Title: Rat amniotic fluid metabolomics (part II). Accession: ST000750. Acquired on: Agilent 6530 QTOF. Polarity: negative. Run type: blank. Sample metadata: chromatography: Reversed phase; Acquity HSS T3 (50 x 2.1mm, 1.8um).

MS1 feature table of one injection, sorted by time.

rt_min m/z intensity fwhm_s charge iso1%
22.83 577.421 1.6e3 4 - -
22.83 713.405 1.6e3 6 - -
22.83 754.489 1.5e3 3 - -
22.83 630.322 1.5e3 3 - -
22.84 242.176 5.7e3 2 - -
22.84 499.375 4.9e3 3 - -
22.84 418.152 4.6e3 5 1 36
22.84 371.236 4.3e3 4 - -
22.84 663.417 4.0e3 3 - -
22.84 390.129 3.9e3 4 - -
22.84 568.457 3.7e3 4 - -
22.84 278.153 3.4e3 2 - -
22.84 549.415 2.9e3 3 - -
22.84 652.393 2.8e3 3 - -
22.84 269.247 2.7e3 2 - -
22.84 455.322 2.6e3 6 - -
22.84 764.614 2.4e3 2 - -
22.84 354.162 2.4e3 3 - -
22.84 685.447 2.3e3 2 - -
22.84 387.203 2.1e3 5 - -
22.84 623.453 2.1e3 9 - -
22.84 321.219 1.7e3 4 - -
22.84 217.032 1.7e3 3 - -
22.84 831.586 1.7e3 4 - -
22.84 723.444 1.5e3 4 - -
22.85 101.935 9.8e3 22 - -
22.85 503.350 9.7e3 5 - -
22.85 505.348 4.6e3 8 - -
22.85 726.390 4.1e3 4 1 49
22.85 102.935 3.4e3 18 - -
22.85 506.136 2.6e3 4 - -
22.85 473.255 2.1e3 5 - -
22.85 617.326 1.9e3 3 - -
22.85 547.279 1.9e3 7 - -
22.85 135.896 1.8e3 18 - -
22.85 829.555 1.6e3 3 - -
22.86 550.298 6.5e3 5 - -
22.86 567.299 5.4e3 3 - -
22.86 586.274 5.1e3 4 1 45
22.86 153.869 4.4e3 10 - -
22.86 155.865 3.1e3 10 - -
22.86 464.182 2.9e3 13 - -
22.86 508.125 2.3e3 10 - -
22.86 453.178 3.4e3 6 - -
22.86 589.281 2.0e3 4 - -
22.86 395.137 1.5e3 5 - -
22.87 403.164 3.0e3 4 - -
22.87 693.405 2.5e3 3 - -
22.89 674.391 3.2e3 6 - -
22.90 502.175 6.0e3 5 - -
22.90 457.332 3.2e3 5 1 39
22.90 930.656 1.7e3 3 - -
22.91 355.264 7.8e3 3 - -
22.91 533.388 7.5e3 4 1 32
22.91 413.361 7.3e3 3 - -
22.91 398.157 6.9e3 4 1 30
22.91 535.400 6.4e3 4 - -
22.91 468.181 5.5e3 4 1 43
22.91 611.475 5.1e3 5 - -
22.91 507.367 4.3e3 5 - -
22.91 439.345 4.2e3 5 1 33
22.91 407.344 3.6e3 4 1 32
22.91 321.223 3.5e3 4 - -
22.91 195.853 3.3e3 4 - -
22.91 685.424 2.6e3 4 - -
22.91 899.676 2.3e3 3 1 68
22.91 353.200 2.3e3 5 - -
22.91 588.437 2.2e3 3 - -
22.91 581.430 2.1e3 3 - -
22.91 431.332 2.1e3 4 - -
22.91 911.655 2.1e3 4 1 54
22.91 785.526 1.9e3 4 - -
22.91 750.454 1.9e3 2 - -
22.91 681.426 1.8e3 6 - -
22.91 550.445 1.8e3 5 - -
22.91 969.658 1.6e3 4 - -
22.91 901.679 1.1e4 3 1 60
22.91 193.857 1.1e4 3 - -
22.91 191.860 1.0e4 4 - -
22.91 523.433 7.5e3 4 1 35
22.91 417.222 7.2e3 6 1 27
22.91 547.434 6.6e3 4 1 41
22.91 951.692 6.5e3 4 1 64
22.91 889.722 6.4e3 3 1 53
22.91 325.185 6.2e3 3 - -
22.91 117.929 5.9e3 4 - -
22.91 543.403 5.6e3 4 1 39
22.91 410.176 5.5e3 7 - -
22.91 215.033 5.1e3 4 - -
22.91 379.178 4.9e3 4 - -
22.91 416.143 4.6e3 5 - -
22.91 655.415 3.9e3 6 - -
22.91 644.434 3.8e3 3 1 59
22.91 704.425 3.7e3 4 1 65
22.91 684.415 3.5e3 5 - -
22.91 715.443 3.5e3 5 - -
22.91 110.976 3.4e3 4 - -
22.91 576.464 3.1e3 3 - -
22.91 583.450 3.0e3 4 - -
22.91 419.334 2.9e3 3 - -
22.91 643.445 2.6e3 4 - -
22.91 114.934 2.6e3 3 - -
22.91 931.654 2.3e3 3 1 60
22.91 926.686 2.3e3 3 - -
22.91 630.535 2.2e3 5 - -
22.91 601.436 2.2e3 2 - -
22.91 460.147 1.9e3 3 - -
22.91 297.152 1.9e3 3 - -
22.92 426.171 1.0e4 5 1 40
22.92 752.405 6.3e3 5 1 46
22.92 444.167 6.3e3 4 - -
22.92 128.949 5.6e3 20 - -
22.92 407.122 5.4e3 5 1 34
22.92 665.429 5.0e3 5 - -
22.92 504.173 4.7e3 5 1 28
22.92 485.338 3.8e3 7 1 39
22.92 458.151 3.6e3 5 - -
22.92 748.453 3.6e3 5 - -
22.92 657.403 3.3e3 5 - -
22.92 407.188 3.2e3 4 - -
22.92 380.173 2.9e3 5 - -
22.92 417.148 2.7e3 3 - -
22.92 711.457 2.5e3 5 - -
22.92 666.422 2.3e3 6 - -
22.92 656.401 2.3e3 5 - -
22.92 529.359 2.1e3 8 - -
22.92 396.199 2.1e3 5 - -
22.92 436.169 1.9e3 4 - -
22.92 721.453 1.9e3 4 1 67
22.93 115.921 4.0e3 11 - -
22.93 710.458 3.2e3 5 - -
22.93 411.120 2.9e3 6 - -
22.93 435.184 2.9e3 5 - -
22.93 503.176 2.5e3 6 - -
22.93 418.144 2.2e3 4 - -
22.93 716.438 1.8e3 6 - -
22.93 532.299 1.6e3 4 - -
22.93 496.122 1.6e3 5 - -
22.93 651.441 1.5e3 4 - -
22.94 441.394 8.7e3 3 1 35
22.94 696.439 3.0e3 2 - -
22.94 506.135 2.3e3 2 - -
22.94 478.372 2.1e3 2 - -
22.94 297.244 1.8e3 5 - -
22.95 411.203 9.3e3 6 1 28
22.95 450.165 4.5e3 3 - -
22.95 431.187 4.3e3 3 1 40
22.95 635.491 3.5e3 2 1 48
22.96 576.311 1.8e3 6 - -
22.96 569.474 7.6e3 7 1 35
22.96 429.180 4.3e3 4 1 26
22.96 479.195 3.6e3 4 - -
22.96 421.148 1.8e3 5 - -
22.97 419.150 3.7e3 5 - -
22.97 513.280 3.6e3 2 - -
22.97 607.446 1.8e3 4 - -
22.98 393.289 4.3e3 7 - -
22.98 568.364 1.9e3 6 - -
23.00 337.236 3.4e3 4 - -
23.00 315.252 2.7e3 5 - -
23.00 369.173 2.6e3 5 - -
23.00 388.147 2.1e3 3 - -
23.00 667.399 1.8e3 10 1 56
23.01 437.363 6.5e3 8 1 30
23.01 457.342 2.0e3 3 - -
23.01 343.241 3.4e3 3 - -
23.01 375.251 2.9e3 3 - -
23.01 653.552 2.0e3 4 1 59
23.01 712.380 1.9e3 4 1 60
23.02 409.368 5.3e3 4 - -
23.02 683.428 3.5e3 6 - -
23.02 445.339 3.1e3 6 - -
23.02 675.409 2.5e3 17 - -
23.02 682.372 2.0e3 7 - -
23.02 437.219 1.9e3 3 - -
23.02 651.435 1.8e3 2 - -
23.02 905.652 1.8e3 7 1 51
23.03 535.400 6.8e3 7 1 34
23.03 688.397 4.8e3 8 1 67
23.03 676.404 4.1e3 9 - -
23.03 685.381 4.0e3 7 1 65
23.03 745.418 2.6e3 9 1 50
23.03 692.403 2.2e3 12 - -
23.03 684.415 1.8e3 4 - -
23.03 581.469 1.6e3 10 - -
23.04 433.344 5.8e3 3 1 34
23.04 677.426 5.5e3 10 - -
23.04 563.426 1.6e3 12 1 48
23.05 673.400 2.1e3 10 1 68
23.06 461.360 7.1e3 7 1 38
23.06 571.438 5.8e3 9 1 37
23.06 619.323 2.1e3 7 1 56
23.06 466.365 2.0e3 4 - -
23.06 500.382 1.7e3 13 - -
23.06 357.280 5.9e3 3 1 28
23.06 459.349 2.5e3 4 - -
23.07 555.380 1.5e3 4 - -
23.08 683.440 2.6e3 5 - -
23.08 321.218 1.9e3 5 - -
23.09 551.357 3.5e3 2 - -
